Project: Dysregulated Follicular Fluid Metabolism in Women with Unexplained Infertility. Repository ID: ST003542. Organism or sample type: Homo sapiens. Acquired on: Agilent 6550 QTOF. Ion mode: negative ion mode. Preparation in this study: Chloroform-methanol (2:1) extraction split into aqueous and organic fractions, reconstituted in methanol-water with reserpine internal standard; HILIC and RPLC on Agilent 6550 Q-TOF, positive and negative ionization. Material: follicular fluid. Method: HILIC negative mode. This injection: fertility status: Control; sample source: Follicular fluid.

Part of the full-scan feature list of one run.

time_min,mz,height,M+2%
7.10,485.1749,4.8e2,-
7.10,933.0388,4.4e2,-
7.15,223.8346,1.2e3,-
7.15,119.0140,1.2e3,-
7.15,329.0861,1.2e3,-
7.15,174.8357,1.0e3,-
7.15,195.0284,9.9e2,-
7.15,255.2279,8.5e2,-
7.15,357.0817,8.4e2,-
7.15,489.1531,8.2e2,-
7.15,351.0851,8.1e2,-
7.15,404.1363,6.8e2,-
7.15,124.0120,6.2e2,-
7.15,421.0942,5.8e2,-
7.15,457.1811,5.8e2,-
7.15,547.0711,5.2e2,-
7.20,709.0799,1.3e3,-
7.20,842.1249,9.1e2,-
7.20,618.0633,6.8e2,-
7.32,501.1777,1.7e3,-
7.32,106.9780,1.5e3,-
7.32,649.2921,1.2e3,-
7.32,359.0654,1.0e3,-
7.32,280.0965,9.8e2,-
7.35,335.0619,9.9e2,-
7.41,116.9249,1.4e3,-
7.41,387.0895,9.8e2,-
7.44,378.0128,1.3e3,-
7.48,457.1422,1.7e3,-
7.48,571.3215,1.6e3,-
7.48,513.1373,1.4e3,-
7.48,735.2557,1.3e3,-
7.48,231.9267,1.0e3,-
7.52,145.0944,1.6e3,-
7.52,171.8273,9.8e2,-
7.52,465.1125,7.7e2,-
7.52,490.1791,7.6e2,-
7.52,561.2167,7.5e2,-
7.52,689.2759,6.3e2,-
7.52,611.1338,5.4e2,-
7.59,519.2074,1.5e3,-
7.59,590.2455,1.2e3,-
7.59,233.9997,9.7e2,-
7.59,132.8962,8.3e2,-
7.59,165.0163,8.2e2,-
7.59,861.0285,5.1e2,-
7.62,349.1845,1.0e3,-
7.62,402.1305,9.6e2,-
7.62,601.3121,7.5e2,-
7.62,397.1657,7.0e2,-
7.62,143.0314,6.7e2,-
7.62,617.2837,5.6e2,-
7.62,370.1114,5.4e2,-
7.62,516.2139,5.3e2,-
7.62,819.0151,5.3e2,-
7.67,128.0073,1.7e3,-
7.67,342.0198,1.7e3,-
7.67,459.1611,1.6e3,-
7.67,138.0162,1.5e3,-
7.67,390.1210,1.0e3,-
7.67,379.0744,8.8e2,-
7.67,340.2013,7.4e2,-
7.67,316.0540,7.0e2,-
7.67,545.2420,6.7e2,-
7.67,471.1580,6.7e2,-
7.67,634.0639,6.4e2,-
7.67,650.0660,5.9e2,-
7.67,360.0993,5.4e2,-
7.67,909.0242,5.3e2,-
7.67,931.0294,5.2e2,-
7.70,402.1338,1.2e3,-
7.70,573.4870,1.1e3,-
7.70,530.1984,8.3e2,-
7.70,431.1675,7.7e2,-
7.70,286.0493,6.8e2,-
7.70,473.1741,6.3e2,-
7.70,129.0155,6.0e2,-
7.70,149.9908,5.2e2,-
7.70,339.1200,5.0e2,-
7.78,109.0263,1.4e3,-
7.78,389.1083,1.4e3,-
7.78,174.0369,1.3e3,-
7.78,726.0881,9.6e2,-
7.78,391.0968,8.9e2,-
7.78,180.0266,8.8e2,-
7.78,146.0420,6.2e2,-
7.78,358.0117,5.5e2,-
7.78,255.0449,5.5e2,-
7.78,935.0188,4.6e2,-
7.78,999.0394,4.6e2,-
7.78,833.0214,4.5e2,-
7.78,458.0612,4.2e2,-
7.80,305.0250,1.2e3,-
7.80,266.1453,1.2e3,-
7.80,421.1462,8.1e2,-
7.80,110.0219,6.2e2,-
7.80,461.1565,5.8e2,-
7.80,815.0320,4.1e2,-
7.80,975.0483,4.1e2,-
7.85,469.2122,8.1e2,-
7.85,457.1797,7.7e2,-
7.85,351.0497,7.5e2,-
7.85,502.2019,7.2e2,-
7.85,173.0413,7.1e2,-
7.85,225.0394,7.1e2,-
7.85,152.9827,6.9e2,-
7.85,344.0352,6.7e2,-
7.85,573.2568,6.4e2,-
7.85,879.0295,5.3e2,-
7.85,180.0629,4.9e2,-
7.85,201.8297,4.7e2,-
7.85,863.0181,4.6e2,-
7.85,725.0091,4.4e2,-
7.89,215.0260,1.3e3,-
7.89,397.2234,1.1e3,-
7.89,238.0464,1.0e3,-
7.89,361.0954,8.0e2,-
7.89,337.1991,7.7e2,-
7.89,724.0716,7.5e2,-
7.89,267.1402,6.8e2,-
7.89,618.0640,6.0e2,-
7.89,161.0403,5.7e2,-
7.89,310.9991,5.4e2,-
7.89,907.0285,5.2e2,-
7.89,334.1375,4.9e2,-
7.89,841.0400,4.9e2,-
7.97,172.8383,1.5e3,-
7.97,539.1300,1.5e3,-
7.97,378.0861,7.0e2,-
7.97,326.1811,6.8e2,-
7.97,650.0573,6.8e2,-
7.97,587.2957,6.1e2,-
7.97,443.0870,5.9e2,-
7.97,299.0252,5.5e2,-
7.97,941.0396,4.4e2,-
7.97,331.9130,4.4e2,-
7.97,903.0391,4.2e2,-
7.99,321.0720,1.6e3,-
7.99,572.4921,9.4e2,-
7.99,437.1582,8.2e2,-
7.99,341.0359,7.5e2,-
7.99,481.0578,6.2e2,-
7.99,294.1755,6.2e2,-
7.99,465.5640,6.1e2,-
7.99,471.1622,5.4e2,-
7.99,268.0804,5.4e2,-
7.99,400.0028,5.1e2,-
7.99,318.0869,4.9e2,-
7.99,381.2246,4.8e2,-
7.99,526.0606,4.5e2,-
7.99,995.0366,4.3e2,-
8.03,186.0730,1.7e3,-
8.03,135.8913,1.3e3,-
8.03,193.0494,9.8e2,-
8.03,348.0839,9.8e2,-
8.03,617.0533,9.5e2,-
8.03,118.0265,8.5e2,-
8.03,549.3186,7.6e2,-
8.03,158.9752,7.2e2,-
8.03,332.9098,6.6e2,-
8.03,172.9547,6.3e2,-
8.03,340.1974,6.2e2,-
8.03,945.0248,6.0e2,-
8.03,190.0560,5.7e2,-
8.03,335.1209,5.4e2,-
8.03,460.1658,5.1e2,-
8.03,727.0786,4.4e2,-
8.03,953.0335,4.3e2,-
8.07,709.0803,1.6e3,-
8.07,258.8147,1.1e3,-
8.07,254.0729,1.1e3,-
8.07,359.0609,1.0e3,-
8.07,189.0214,6.8e2,-
8.07,314.0238,6.3e2,-
8.07,503.0698,6.0e2,-
8.07,276.9775,5.7e2,-
8.07,399.1076,5.0e2,-
8.07,574.4886,4.7e2,-
8.07,913.0295,3.9e2,-
8.15,137.0302,1.6e3,-
8.15,176.8327,7.3e2,-
8.15,433.0540,6.2e2,-
8.15,220.0596,5.7e2,-
8.19,174.8354,1.4e3,-
8.19,123.8985,1.3e3,-
8.19,125.8960,9.9e2,-
8.19,187.9374,8.9e2,-
8.19,250.0702,6.0e2,-
8.19,437.0665,4.8e2,-
8.25,635.0473,1.2e3,-
8.25,317.0208,9.3e2,-
8.33,442.0613,7.7e2,-
8.33,154.8652,6.4e2,-
8.33,733.0161,5.6e2,-
8.36,169.8299,1.5e3,-
8.36,167.8324,1.2e3,-
8.36,430.1338,1.0e3,-
8.36,270.0363,7.5e2,-
8.36,501.1710,6.0e2,-
8.36,857.0169,4.9e2,-
8.36,473.5634,4.4e2,-
8.43,215.0278,1.1e3,-
8.43,171.0144,1.1e3,-
8.43,196.8724,9.3e2,-
8.43,152.9852,5.7e2,-
8.43,931.0219,4.5e2,-
8.43,835.0233,4.3e2,-
8.43,907.0214,4.1e2,-
8.43,488.1598,3.8e2,-
8.50,261.0828,1.7e3,-
8.50,251.0336,1.1e3,-
8.50,261.0520,9.3e2,-
8.50,361.0946,7.4e2,-
8.50,186.8691,7.3e2,-
8.50,332.9101,5.2e2,-
8.50,334.1361,5.2e2,-
8.50,399.1043,5.0e2,-
8.50,432.1265,4.3e2,-
8.54,193.0456,8.5e2,-
8.54,636.0516,6.8e2,-
8.54,502.2019,6.7e2,-
8.54,420.0855,6.4e2,-
8.54,177.9017,6.2e2,-
8.54,150.8845,5.3e2,-
8.54,137.8884,4.7e2,-
8.54,927.0273,4.4e2,-
8.54,869.0256,4.4e2,-
8.54,474.1612,4.1e2,-
8.62,391.0897,1.3e3,-
8.62,291.0398,7.9e2,-
8.62,458.0652,6.3e2,-
8.62,299.0227,5.1e2,-
8.62,221.8978,4.9e2,-
8.62,386.0647,4.9e2,-
8.68,261.8080,8.9e2,-
8.68,731.0171,5.9e2,-
8.68,242.1714,5.7e2,-
8.71,146.0213,1.1e3,-
8.71,297.1466,1.1e3,-
8.71,283.2584,6.9e2,-
8.71,250.0678,6.2e2,-
8.71,370.1105,5.7e2,-
8.71,190.0574,5.4e2,-
8.78,241.1036,6.4e2,-
8.78,664.0867,5.1e2,-
8.78,190.0296,4.8e2,-
8.78,112.9826,4.7e2,-
8.78,457.1794,4.0e2,-
8.85,455.3112,1.7e3,-
8.85,327.0136,1.5e3,-
8.85,421.0226,1.5e3,40
8.85,230.9575,7.8e2,-
8.85,217.0226,6.3e2,-
8.85,489.2794,6.2e2,-
8.85,415.1010,5.0e2,-
8.88,415.0640,1.3e3,-
8.88,280.9748,1.2e3,-
8.88,213.0000,9.4e2,-
8.88,258.8152,8.8e2,-
8.88,192.9931,8.0e2,-
8.88,207.0088,7.9e2,-
8.88,430.1278,7.8e2,-
8.88,196.8065,6.5e2,-
8.88,229.9600,6.4e2,-
8.93,205.0131,1.7e3,-
8.93,208.9523,1.4e3,-
8.93,328.9768,1.2e3,-
8.93,243.9623,1.1e3,-
8.93,429.0091,8.6e2,-
8.93,155.9455,8.6e2,-
8.93,132.9920,8.3e2,-
8.93,288.9801,7.7e2,-
8.93,429.0678,7.6e2,-
8.93,198.8035,7.4e2,-
8.93,269.9724,5.1e2,-
9.00,130.9766,1.6e3,-
9.00,427.2796,1.6e3,-
9.00,193.8112,1.5e3,-
9.00,521.1444,1.4e3,-
9.00,385.0003,1.3e3,-
9.00,445.0607,8.7e2,-
9.00,387.0532,7.8e2,-
9.00,292.8847,6.0e2,-
9.00,411.0538,5.6e2,-
9.00,442.5618,5.2e2,-
9.00,299.9474,5.1e2,-
9.04,157.8589,8.0e2,-
9.04,828.1163,7.5e2,-
9.04,488.9732,5.8e2,-
9.04,100.9230,5.7e2,-
9.04,433.1681,4.7e2,-
9.08,403.0054,1.3e3,-
9.08,437.0672,7.2e2,-
9.08,308.0797,6.1e2,-
9.08,843.1258,6.0e2,-
9.08,494.5639,5.6e2,-
9.08,843.0179,3.8e2,-
9.13,307.0268,8.5e2,-
9.13,344.0339,6.0e2,-
9.20,152.0313,1.4e3,-
9.20,801.1261,1.2e3,-
9.20,413.0512,7.8e2,-
9.20,253.8217,7.7e2,-
9.20,250.0710,7.4e2,-
9.20,526.0557,7.2e2,-
9.20,251.0632,7.2e2,-
9.20,332.9908,5.4e2,-
9.20,432.1220,4.8e2,-
9.25,442.0655,1.2e3,-
9.25,499.2330,1.1e3,-
9.25,402.1284,9.5e2,-
9.25,317.0197,9.2e2,-
9.25,515.5556,9.1e2,-
9.25,661.3182,6.6e2,-
9.25,295.0299,6.3e2,-
9.25,310.0856,6.2e2,-
9.25,203.0850,5.9e2,-
9.31,842.1270,1.1e3,-
9.31,189.0225,1.0e3,-
9.31,163.0002,9.5e2,-
9.37,298.0277,1.3e3,-
9.37,516.0543,1.0e3,-
9.37,273.0304,9.0e2,-
9.37,165.0361,8.4e2,-
9.37,525.0554,8.3e2,-
9.37,841.1311,8.0e2,-
9.37,187.0667,7.9e2,-
9.37,401.0712,7.3e2,-
9.37,350.1165,6.5e2,-
9.37,270.0334,6.5e2,-
9.37,450.5639,5.6e2,-
9.37,386.0647,5.1e2,-
9.37,110.0225,4.9e2,-
9.40,414.1382,1.0e3,-
9.40,353.1937,1.0e3,-
9.40,573.2629,9.7e2,-
9.40,439.0999,7.7e2,-
9.40,502.0638,7.1e2,-
9.40,245.0372,6.4e2,-
9.40,708.5804,6.2e2,-
9.40,404.1362,5.8e2,-
9.40,161.0394,5.0e2,-
9.40,292.0966,4.8e2,-
9.42,177.0356,1.7e3,-
9.42,515.0539,1.6e3,-
9.42,827.1125,1.4e3,-
9.42,391.0926,1.2e3,-
9.42,617.2912,1.1e3,-
9.42,390.1183,1.1e3,-
9.42,265.0904,1.1e3,-
9.42,296.0274,1.1e3,-
9.42,433.0606,8.8e2,-
9.42,497.2421,8.2e2,-
9.42,431.1669,7.8e2,-
9.42,617.0562,7.7e2,-
9.42,165.0159,7.5e2,-
9.42,479.0603,7.1e2,-
9.42,270.9658,6.6e2,-
9.42,299.0195,6.4e2,-
9.42,481.2221,6.2e2,-
9.42,501.1695,5.0e2,-
9.47,400.9944,1.4e3,-
9.47,308.0069,1.3e3,-
9.47,265.0876,1.2e3,-
9.47,443.0874,1.1e3,-
9.47,151.0218,1.1e3,-
9.47,310.0896,8.7e2,-
9.47,399.9978,8.6e2,-
9.47,480.0630,8.4e2,-
9.47,471.1602,7.6e2,-
9.47,321.0650,7.0e2,-
9.47,421.1468,6.9e2,-
9.47,472.0579,6.7e2,-
9.47,457.1801,6.5e2,-
9.47,219.0427,6.4e2,-
9.47,121.0258,4.9e2,-
9.54,473.0646,1.5e3,-
9.54,577.3486,1.4e3,-
9.54,481.0554,1.4e3,-
9.54,351.0877,1.0e3,-
9.54,310.0061,9.9e2,-
9.54,401.1235,9.5e2,-
9.54,174.0535,9.5e2,-
9.54,330.0765,8.0e2,-
9.54,419.1160,8.0e2,-
9.54,312.1653,7.6e2,-
9.54,340.1962,7.4e2,-
9.54,200.0522,7.2e2,-
9.54,510.0563,7.1e2,-
9.54,268.9613,7.0e2,-
9.54,455.0597,6.7e2,-
9.54,501.0622,6.5e2,-
9.54,351.0500,6.0e2,-
9.54,394.0960,5.6e2,-
9.54,263.1002,5.5e2,-
9.54,305.0579,5.5e2,-
9.54,360.1305,4.8e2,-
9.59,389.1088,1.7e3,-
9.59,304.0561,1.5e3,-
9.59,319.0850,1.4e3,-
